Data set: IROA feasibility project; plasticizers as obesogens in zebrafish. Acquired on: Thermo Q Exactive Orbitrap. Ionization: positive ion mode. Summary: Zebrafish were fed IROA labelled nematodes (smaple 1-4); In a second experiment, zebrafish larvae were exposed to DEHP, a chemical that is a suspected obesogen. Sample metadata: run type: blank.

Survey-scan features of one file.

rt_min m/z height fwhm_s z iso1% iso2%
16.04 185.115 2.3e4 60 - - -
16.04 139.111 2.2e4 9 - - -
16.04 556.526 1.7e4 2 - - -
16.04 259.189 4.4e4 3 - - -
16.05 99.531 1.1e5 68 - - -
16.05 126.103 1.8e4 1 - - -
16.05 110.522 1.8e4 5 - - -
16.06 83.080 3.6e4 10 - - -
16.06 83.056 2.9e4 1 - - -
16.06 71.085 2.0e4 2 - - -
16.07 85.076 9.1e4 1 - - -
16.07 352.339 3.3e4 36 - - -
16.08 239.237 3.2e4 4 - - -
16.08 90.526 8.0e4 5 - - -
16.08 111.522 3.0e4 5 - - -
16.08 353.266 1.9e4 2 - - -
16.08 999.292 1.8e4 3 - - -
16.09 255.231 8.7e4 4 1 19 -
16.09 237.221 1.7e4 5 - - -
16.10 85.076 1.0e5 1 - - -
16.10 389.267 8.7e4 3 1 22 -
16.10 429.261 3.7e4 3 1 28 -
16.10 811.660 2.2e4 3 - - -
16.10 424.306 1.6e4 3 - - -
16.11 242.181 1.6e4 3 - - -
16.11 242.379 1.7e4 1 - - -
16.11 111.522 2.4e4 4 - - -
16.11 71.085 1.8e4 2 - - -
16.11 197.153 1.6e4 41 - - -
16.12 171.099 2.8e4 69 - - -
16.12 90.507 2.7e4 11 - - -
16.12 410.228 2.1e4 46 - - -
16.13 109.522 1.1e5 520 - - -
16.13 405.262 2.6e4 7 - - -
16.13 364.343 1.9e4 4 - - -
16.14 85.076 8.7e4 1 - - -
16.14 98.071 3.5e4 44 - - -
16.14 81.520 3.1e4 7 - - -
16.15 427.243 4.0e4 4 1 28 -
16.15 120.025 2.0e4 4 - - -
16.15 422.291 5.0e4 3 - - -
16.17 225.221 1.9e4 27 - - -
16.18 132.531 1.7e4 5 - - -
16.19 88.076 1.3e5 15 - - -
16.19 185.153 2.0e4 49 - - -
16.20 85.076 9.2e4 1 - - -
16.20 434.481 2.9e4 6 1 34 -
16.20 90.507 2.4e4 2 - - -
16.20 102.066 1.7e4 2 - - -
16.20 448.244 1.6e4 10 - - -
16.20 102.535 2.4e4 6 - - -
16.21 83.041 3.2e4 4 - - -
16.21 111.522 2.8e4 7 - - -
16.23 100.510 1.7e4 11 - - -
16.23 81.520 3.0e4 10 - - -
16.24 85.076 1.1e5 1 - - -
16.24 281.247 3.4e4 4 - - -
16.24 123.080 2.4e4 2 - - -
16.25 108.517 2.0e4 9 - - -
16.26 702.217 3.9e4 6 1 65 48
16.26 71.085 2.0e4 11 - - -
16.26 124.050 1.6e4 3 - - -
16.26 238.252 2.6e4 3 - - -
16.27 197.226 1.9e4 3 - - -
16.27 453.242 7.7e4 52 - - -
16.27 242.263 1.7e4 10 - - -
16.29 90.977 1.3e5 27 - - -
16.29 433.976 3.1e4 2 - - -
16.30 777.232 1.6e4 12 - - -
16.31 794.599 2.3e4 4 - - -
16.31 433.992 4.5e4 1 - - -
16.32 111.522 2.8e4 11 - - -
16.33 90.507 2.1e4 3 - - -
16.33 468.320 9.5e4 21 - - -
16.34 999.281 1.7e4 3 - - -
16.35 83.040 3.5e4 14 - - -
16.35 101.044 1.8e4 15 - - -
16.35 123.080 2.2e4 3 - - -
16.35 141.091 1.6e4 2 - - -
16.36 811.661 3.5e4 13 - - -
16.36 469.318 2.4e4 18 - - -
16.36 126.103 1.6e4 4 - - -
16.36 81.520 3.2e4 5 - - -
16.36 102.535 2.4e4 6 - - -
16.37 397.833 1.8e4 14 - - -
16.37 811.672 2.8e4 3 - - -
16.37 483.290 2.0e4 13 - - -
16.38 282.279 3.0e4 6 - - -
16.39 140.082 1.8e4 1 - - -
16.39 476.378 1.6e4 19 - - -
16.39 999.282 1.7e4 5 - - -
16.41 422.291 3.1e4 5 - - -
16.42 434.478 3.1e4 4 - - -
16.42 427.242 2.6e4 5 - - -
16.42 81.520 3.1e4 2 - - -
16.43 446.339 5.6e4 22 - - -
16.43 490.392 1.7e4 17 - - -
16.43 405.262 3.8e4 5 - - -
16.44 213.159 2.2e4 72 - - -
16.44 433.990 4.3e4 3 - - -
16.44 438.234 2.1e4 44 - - -
16.48 179.070 5.8e4 3 - - -
16.48 291.195 2.5e4 3 - - -
16.49 371.318 3.1e4 54 - - -
16.49 700.593 2.4e4 17 - - -
16.49 434.465 4.3e4 3 - - -
16.49 433.975 2.2e4 3 - - -
16.50 111.522 2.6e4 4 - - -
16.50 760.570 1.6e4 32 - - -
16.51 371.820 1.6e4 4 - - -
16.52 83.041 2.4e4 2 - - -
16.53 71.085 1.8e4 5 - - -
16.54 101.099 1.9e4 6 - - -
16.54 85.076 8.7e4 1 - - -
16.54 406.336 4.0e4 46 - - -
16.55 71.085 2.1e4 1 - - -
16.56 169.159 1.6e4 16 - - -
16.58 95.060 6.5e4 34 - - -
16.58 83.081 2.6e4 5 - - -
16.59 88.076 1.3e5 1 - - -
16.59 433.994 3.8e4 3 - - -
16.59 84.058 4.8e4 56 - - -
16.59 434.482 2.3e4 2 1 38 -
16.60 97.076 8.2e4 65 - - -
16.60 85.076 9.1e4 1 - - -
16.61 81.520 3.8e4 2 - - -
16.62 90.526 8.2e4 29 - - -
16.62 406.839 2.4e4 48 - - -
16.62 121.028 2.0e4 6 - - -
16.62 71.086 7.0e4 6 - - -
16.62 102.535 2.6e4 13 - - -
16.62 90.507 2.4e4 5 - - -
16.63 430.240 1.7e4 4 - - -
16.63 436.340 9.4e4 6 1 31 -
16.63 423.330 2.7e4 5 - - -
16.64 167.033 9.0e4 6 1 9 -
16.64 113.132 4.6e4 5 - - -
16.64 632.564 1.7e4 7 - - -
16.64 449.337 4.1e4 6 - - -
16.64 335.221 3.3e4 3 - - -
16.64 803.544 3.2e4 4 1 53 -
16.65 190.050 3.8e4 6 - - -
16.65 397.332 3.6e4 42 - - -
16.65 261.148 1.6e4 6 - - -
16.65 71.083 1.6e4 6 - - -
16.65 429.240 6.0e4 6 - - -
16.65 81.520 4.5e4 5 - - -
16.66 90.526 8.4e4 11 - - -
16.66 422.327 7.8e4 6 - - -
16.67 131.533 3.8e4 73 - - -
16.69 433.994 2.2e4 4 - - -
16.69 297.081 1.8e4 50 - - -
16.69 593.159 3.5e4 3 - - -
16.69 224.063 2.5e4 3 - - -
16.69 649.126 2.5e4 3 - - -
16.70 445.120 9.9e4 5 1 45 28
16.70 643.205 2.1e4 3 - - -
16.70 102.535 3.0e4 3 - - -
16.70 179.070 2.9e4 3 - - -
16.70 291.196 2.3e4 3 - - -
16.70 656.226 1.8e4 3 - - -
16.70 355.069 1.6e4 4 - - -
16.70 642.211 4.0e4 3 - - -
16.70 594.156 1.9e4 3 - - -
16.70 650.124 1.7e4 2 - - -
16.70 611.166 1.6e4 3 - - -
16.71 402.357 4.6e4 6 1 29 -
16.71 327.325 3.0e4 56 - - -
16.72 111.522 2.0e4 6 - - -
16.72 811.606 1.7e4 5 - - -
16.72 419.314 2.0e4 28 - - -
16.73 700.588 2.5e4 2 - - -
16.73 499.287 1.6e4 6 - - -
16.74 255.231 1.7e4 4 - - -
16.75 759.221 1.1e5 52 - - -
16.76 761.219 4.2e4 46 1 54 -
16.76 705.582 2.7e4 20 1 51 -
16.76 102.535 3.1e4 4 - - -
16.78 760.223 8.5e4 50 - - -
16.78 794.606 3.0e4 32 - - -
16.78 431.318 1.9e4 8 - - -
16.78 128.107 1.7e4 42 - - -
16.78 102.066 2.2e4 27 - - -
16.79 722.577 2.2e4 13 1 31 -
16.79 742.574 2.5e4 37 - - -
16.80 722.583 2.4e4 4 1 29 -
16.80 115.573 2.6e4 37 - - -
16.81 126.077 4.0e4 16 - - -
16.81 83.081 3.2e4 8 - - -
16.81 778.232 2.5e4 15 - - -
16.82 101.099 2.7e4 15 - - -
16.82 335.220 2.4e4 2 - - -
16.83 226.179 2.3e4 3 - - -
16.83 434.465 1.6e4 12 - - -
16.83 217.105 1.6e4 28 - - -
16.83 811.672 4.1e4 15 - - -
16.84 776.227 4.1e4 9 1 73 -
16.84 116.082 1.6e4 23 - - -
16.85 216.922 1.2e5 29 - - -
16.85 101.097 3.0e4 25 - - -
16.85 722.584 2.2e4 2 - - -
16.85 195.122 1.9e4 26 - - -
16.86 794.601 2.4e4 10 - - -
16.86 811.595 1.9e4 19 1 44 -
16.86 96.044 1.7e4 15 - - -
16.87 81.520 4.9e4 11 - - -
16.87 159.091 2.0e4 11 - - -
16.87 172.086 1.6e4 11 - - -
16.87 176.093 1.6e4 11 - - -
16.87 102.128 3.2e4 22 - - -
16.87 399.248 1.8e4 18 - - -
16.87 481.331 1.6e4 15 - - -
16.88 167.100 7.9e4 138 - - -
16.88 700.593 3.2e4 16 - - -
16.88 207.124 3.1e4 46 - - -
16.88 144.113 2.6e4 27 - - -
16.88 415.211 2.0e4 33 - - -
16.88 780.551 2.0e4 66 - - -
16.88 140.093 1.8e4 9 - - -
16.88 168.113 1.6e4 17 - - -
16.88 94.065 1.0e5 24 1 8 -
16.88 794.610 2.4e4 3 - - -
16.89 145.985 2.5e4 16 - - -
16.89 539.486 2.2e4 63 - - -
16.89 156.600 1.9e4 10 - - -
16.89 90.526 8.5e4 12 - - -
16.89 810.600 4.5e4 39 - - -
16.89 198.861 3.7e4 23 - - -
16.89 223.884 2.0e4 19 - - -
16.89 110.060 1.9e4 22 - - -
16.89 174.103 1.8e4 11 - - -
16.89 103.075 1.7e4 18 - - -
16.90 130.061 4.7e4 66 - - -
16.90 166.116 2.3e4 29 - - -
16.90 103.955 2.0e4 23 - - -
16.90 771.613 2.0e4 19 - - -
16.90 136.112 1.7e4 13 - - -
16.90 109.124 1.7e4 15 - - -
16.90 924.270 3.1e4 16 - - -
16.90 208.890 2.9e4 26 - - -
16.90 294.938 2.0e4 7 - - -
16.90 284.909 1.8e4 11 - - -
16.91 122.096 4.3e4 20 - - -
16.91 101.043 3.1e4 22 - - -
16.91 109.022 1.7e4 18 - - -
16.91 132.003 1.6e4 14 - - -
16.92 247.117 2.0e4 24 - - -
16.93 122.547 1.1e5 20 - - -
16.93 81.520 4.5e4 6 - - -
16.93 177.113 7.0e4 31 - - -
16.93 133.076 6.1e4 22 - - -
16.93 721.572 5.2e4 22 - - -
16.93 139.097 4.8e4 18 - - -
16.93 206.894 4.7e4 25 - - -
16.93 811.672 4.5e4 3 1 60 -
16.93 703.214 2.2e4 5 - - -
16.93 185.082 2.1e4 11 - - -
16.93 117.102 2.0e4 20 - - -
16.93 759.636 2.0e4 20 - - -
16.93 123.049 1.6e4 3 - - -
16.94 226.951 1.3e5 29 - - -
16.94 107.967 8.8e4 129 - - -
16.94 699.593 7.3e4 26 - - -
16.94 160.087 3.6e4 19 - - -
16.94 147.091 2.9e4 17 - - -
16.94 702.215 2.7e4 5 - - -
16.94 144.055 2.3e4 12 - - -
16.94 352.897 1.8e4 18 - - -
16.94 295.226 2.6e4 64 - - -
16.94 704.213 1.6e4 2 - - -
16.95 101.046 2.6e4 10 - - -
16.95 199.180 2.4e4 69 - - -
16.95 80.948 1.2e5 43 - - -
16.95 194.118 6.3e4 23 - - -
16.95 102.535 3.7e4 10 - - -
16.95 141.072 3.0e4 22 - - -
16.95 89.507 2.4e4 21 - - -
16.96 811.661 4.3e4 3 - - -
16.96 998.293 3.0e4 31 - - -
16.96 722.578 2.6e4 9 1 41 -
16.96 766.655 1.9e4 18 - - -
16.96 331.206 1.9e4 21 - - -
16.96 635.501 1.7e4 20 - - -
16.96 437.193 1.7e4 22 - - -
16.96 104.107 1.1e5 28 - - -
16.96 71.060 7.1e4 74 - - -
16.96 835.604 5.6e4 20 1 34 -
16.96 196.864 3.7e4 27 - - -
16.96 165.925 2.9e4 28 - - -
16.97 158.964 4.5e4 33 - - -
16.97 158.096 2.0e4 29 - - -
16.97 94.045 2.2e4 28 - - -
16.97 120.081 2.1e4 16 - - -
16.98 230.140 8.3e4 43 - - -
16.98 137.107 3.8e4 18 - - -
16.98 152.118 2.0e4 17 - - -
16.98 225.135 4.7e4 48 - - -
16.98 82.945 4.4e4 56 - - -
16.98 100.076 3.4e4 45 - - -
16.98 110.522 2.5e4 21 - - -
16.98 579.479 2.3e4 24 - - -
16.98 86.096 2.1e4 18 - - -
16.99 72.081 7.5e4 22 - - -
16.99 206.140 6.0e4 24 - - -
16.99 162.102 3.1e4 20 - - -
16.99 249.184 2.4e4 2 - - -
17.00 74.096 8.3e4 66 - - -
17.00 102.068 3.1e4 26 - - -
17.00 122.924 2.2e4 28 - - -
17.00 851.251 2.2e4 9 - - -
17.00 397.238 2.1e4 8 - - -
17.00 356.279 1.9e4 2 - - -
17.00 256.299 2.9e4 2 - - -
17.00 228.195 2.7e4 6 - - -
17.00 144.085 2.6e4 33 - - -
17.00 519.138 1.8e4 12 - - -
17.01 130.098 6.8e4 29 - - -
17.01 151.098 1.2e5 2 - - -
17.01 115.086 7.2e4 24 - - -
17.01 129.066 5.9e4 21 - - -
17.01 86.060 5.4e4 2 - - -
17.01 127.073 2.6e4 4 - - -
17.01 70.065 1.6e4 1 - - -
17.02 127.086 7.1e4 2 - - -
17.02 141.079 6.9e4 3 - - -
17.02 188.092 6.1e4 4 - - -
17.02 76.039 5.4e4 2 - - -
17.02 119.048 3.6e4 4 - - -
17.02 75.055 3.2e4 3 - - -
17.02 216.123 2.6e4 2 - - -
17.02 218.103 2.6e4 2 - - -
17.02 162.090 1.4e5 3 - - -
17.02 114.068 1.2e5 2 - - -
17.02 150.102 7.7e4 4 - - -
17.02 123.068 7.3e4 1 - - -
17.02 169.085 6.8e4 2 - - -
17.02 164.082 4.4e4 2 - - -
17.02 114.078 3.4e4 3 - - -
17.02 139.086 2.8e4 15 - - -
17.03 136.061 7.2e4 2 - - -
17.03 181.108 5.6e4 3 - - -
17.03 119.081 3.2e4 4 - - -
17.03 181.084 3.2e4 1 - - -
17.03 158.071 2.7e4 1 - - -
17.03 205.108 2.6e4 2 - - -
17.03 118.049 2.0e4 2 - - -
17.03 81.025 8.4e4 2 - - -
17.03 139.074 7.9e4 3 - - -
17.03 164.106 4.2e4 2 - - -
17.03 190.085 3.9e4 2 - - -
17.03 116.037 3.9e4 2 - - -
17.03 139.062 3.1e4 4 - - -
17.03 131.060 2.6e4 3 - - -
17.03 165.078 1.2e5 3 - - -
17.03 80.045 3.4e4 1 - - -
17.03 91.042 2.8e4 2 - - -
17.03 186.090 2.4e4 1 - - -
17.04 100.052 1.1e5 4 - - -
17.04 183.064 6.7e4 4 - - -
17.04 187.098 6.0e4 3 - - -
17.04 72.068 5.8e4 4 - - -
17.04 90.055 5.2e4 1 - - -
17.04 233.126 3.4e4 2 - - -
17.04 164.094 3.1e4 6 - - -
17.04 229.120 2.5e4 5 - - -
17.04 120.060 1.6e4 1 - - -
17.04 119.060 1.0e5 27 - - -
17.04 146.071 9.5e4 4 - - -
17.04 111.051 4.4e4 4 - - -
17.04 190.117 4.0e4 5 - - -
17.04 154.061 3.9e4 2 - - -
17.04 118.040 3.5e4 1 - - -
17.05 106.040 1.1e5 5 - - -
17.05 150.090 7.9e4 2 - - -
17.05 152.076 4.5e4 2 - - -
17.05 171.066 4.3e4 2 - - -
17.05 179.158 2.9e4 2 - - -
17.05 94.040 6.1e4 4 - - -
17.05 82.065 3.4e4 2 - - -
17.05 158.059 1.9e4 3 - - -
17.05 176.170 1.8e4 2 - - -
17.05 112.050 1.1e5 4 - - -
17.05 214.109 5.5e4 4 - - -
17.05 145.050 3.3e4 7 - - -
17.05 98.051 2.0e4 1 - - -
17.06 137.094 8.3e4 4 - - -
17.06 194.116 7.3e4 6 - - -
17.06 91.029 6.1e4 2 - - -
17.06 117.032 4.3e4 3 - - -
17.06 212.092 3.4e4 3 - - -
17.06 81.040 1.1e5 2 - - -
17.06 150.097 9.1e4 7 - - -
17.07 176.044 3.7e4 3 - - -
17.07 154.087 2.1e4 2 - - -
17.07 180.089 1.3e5 7 - - -
17.07 120.068 1.2e5 4 - - -
17.07 191.112 5.7e4 4 - - -
17.08 154.092 1.2e5 11 - - -
17.08 139.069 7.2e4 5 - - -
17.08 137.058 5.9e4 5 - - -
